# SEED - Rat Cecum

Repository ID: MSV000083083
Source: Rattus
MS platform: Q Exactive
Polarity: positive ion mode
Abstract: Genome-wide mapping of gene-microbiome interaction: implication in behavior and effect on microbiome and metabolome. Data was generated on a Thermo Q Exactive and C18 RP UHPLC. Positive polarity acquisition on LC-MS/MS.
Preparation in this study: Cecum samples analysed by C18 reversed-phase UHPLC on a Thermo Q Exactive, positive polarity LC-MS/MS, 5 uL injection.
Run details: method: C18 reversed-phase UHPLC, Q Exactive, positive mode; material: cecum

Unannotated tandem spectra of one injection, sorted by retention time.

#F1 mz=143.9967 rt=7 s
(84.9377 | 23);(84.9597 | 1000);(97.0077 | 99);(102.0133 | 29);(102.9486 | 20);(102.9702 | 212);(120.0236 | 347);(120.9809 | 21);(121.9662 | 86);(122.0191 | 472)

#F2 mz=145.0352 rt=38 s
(72.0809 | 20);(84.9597 | 181);(87.0438 | 22);(97.0077 | 68);(103.0540 | 20);(104.0084 | 31);(121.9659 | 105);(122.0191 | 1000)

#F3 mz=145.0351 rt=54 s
(62.9295 | 22);(84.9595 | 205);(97.0076 | 33);(102.9705 | 25);(118.0648 | 154);(121.9665 | 70);(122.0190 | 1000)

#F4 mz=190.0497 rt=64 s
(95.0605 | 86);(190.0497 | 1000)

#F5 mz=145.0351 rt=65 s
(84.9596 | 172);(97.0076 | 72);(98.0596 | 26);(104.0085 | 24);(118.0651 | 32);(121.9656 | 120);(122.0190 | 1000)

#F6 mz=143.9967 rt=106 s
(78.9969 | 22);(84.9597 | 1000);(97.0074 | 121);(102.0126 | 51);(102.9701 | 177);(120.0235 | 410);(120.9805 | 33);(121.9658 | 73);(122.0190 | 507)

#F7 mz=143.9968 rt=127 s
(60.9582 | 21);(78.9973 | 24);(84.9597 | 1000);(97.0075 | 173);(102.0131 | 30);(102.9700 | 176);(120.0235 | 496);(120.9650 | 21);(120.9811 | 22);(121.9659 | 96);(122.0191 | 629)

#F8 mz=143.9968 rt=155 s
(60.9582 | 23);(60.9869 | 33);(62.9294 | 27);(78.9972 | 66);(84.9597 | 1000);(97.0077 | 258);(102.0128 | 59);(102.9702 | 138);(103.9551 | 27);(104.0087 | 29);(120.0234 | 664);(120.9644 | 20);(120.9805 | 32);(121.9660 | 239);(122.0191 | 817)

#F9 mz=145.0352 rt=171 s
(62.9294 | 46);(84.9596 | 120);(97.0074 | 82);(103.9550 | 39);(121.9659 | 267);(122.0191 | 1000)

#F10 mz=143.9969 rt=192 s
(60.9580 | 25);(60.9870 | 28);(62.9294 | 44);(78.9969 | 34);(84.9597 | 919);(97.0076 | 261);(102.9702 | 152);(103.0538 | 27);(103.9550 | 33);(104.0084 | 23);(117.0695 | 24);(120.0235 | 841);(120.9803 | 38);(121.9660 | 367);(122.0191 | 1000);(138.9993 | 21)

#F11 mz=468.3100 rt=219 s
(51.9701 | 48);(110.0712 | 702);(156.0768 | 1000);(468.3065 | 431)

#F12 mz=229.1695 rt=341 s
(228.1748 | 213);(228.2325 | 192);(229.1700 | 1000);(229.1926 | 68);(229.2361 | 74)

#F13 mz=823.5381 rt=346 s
(51.0376 | 37);(140.1006 | 56);(276.8297 | 51);(299.6869 | 49);(395.2253 | 89);(413.2371 | 439);(431.2466 | 577);(432.2475 | 64);(449.2560 | 1000);(450.2603 | 107);(467.2664 | 107);(563.9323 | 54);(653.7509 | 52);(714.3272 | 49);(741.0352 | 47)

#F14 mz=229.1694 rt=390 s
(228.1538 | 44);(228.1750 | 196);(228.2323 | 180);(229.1364 | 51);(229.1703 | 1000);(229.2344 | 52)

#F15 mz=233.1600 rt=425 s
(61.0245 | 169);(116.9273 | 220);(148.1122 | 810);(174.1278 | 1000)

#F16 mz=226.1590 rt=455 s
(55.0546 | 49);(90.9768 | 469);(226.1597 | 1000)

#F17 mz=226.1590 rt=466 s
(90.9765 | 436);(91.0544 | 52);(100.9816 | 49);(226.1596 | 1000)

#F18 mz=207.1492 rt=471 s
(59.0161 | 25);(80.9477 | 27);(84.9598 | 348);(97.0747 | 28);(102.9702 | 111);(108.0814 | 36);(115.9640 | 1000);(133.9744 | 278);(148.1118 | 215);(149.0601 | 33);(165.1135 | 41);(165.9909 | 33);(184.0021 | 59);(199.0333 | 28);(207.1495 | 724)

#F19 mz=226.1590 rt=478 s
(69.0702 | 81);(90.9768 | 539);(226.1589 | 1000)

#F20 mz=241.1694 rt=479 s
(60.2612 | 38);(241.1702 | 1000)

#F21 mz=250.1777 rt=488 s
(145.9797 | 66);(250.1781 | 1000)

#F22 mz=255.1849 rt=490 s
(64.0003 | 46);(91.8779 | 47);(111.8980 | 48);(245.3092 | 48);(255.1851 | 1000)

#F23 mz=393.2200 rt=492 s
(68.9938 | 52);(72.8748 | 45);(307.1357 | 214);(309.1512 | 271);(311.1664 | 276);(329.1765 | 1000);(347.1881 | 420)

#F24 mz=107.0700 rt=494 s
(53.0390 | 58);(66.0340 | 92);(79.0545 | 116);(80.0500 | 77);(85.0068 | 138);(91.0542 | 94);(107.0729 | 1000)

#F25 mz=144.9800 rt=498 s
(62.9294 | 205);(103.9554 | 121);(120.9649 | 21);(121.9660 | 1000);(144.9823 | 44)

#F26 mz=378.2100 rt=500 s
(63.8987 | 41);(178.1953 | 48);(335.1653 | 353);(337.1823 | 1000);(338.1818 | 86);(355.1931 | 467)

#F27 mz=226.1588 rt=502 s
(90.9766 | 421);(91.0542 | 41);(134.1445 | 32);(184.8890 | 60);(226.1589 | 1000)

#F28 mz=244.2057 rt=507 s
(72.9636 | 68);(201.1374 | 86);(238.0945 | 76);(241.7888 | 80);(244.2079 | 1000)

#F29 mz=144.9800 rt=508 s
(62.9294 | 192);(103.9556 | 145);(121.9661 | 1000);(144.9821 | 34)

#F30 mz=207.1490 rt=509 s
(80.9481 | 24);(84.9597 | 31);(108.0808 | 30);(115.9640 | 1000);(116.9722 | 37);(122.0960 | 26);(133.9744 | 257);(148.1121 | 178);(162.1275 | 22);(165.1133 | 32);(165.9911 | 76);(184.0021 | 97);(207.1490 | 650)
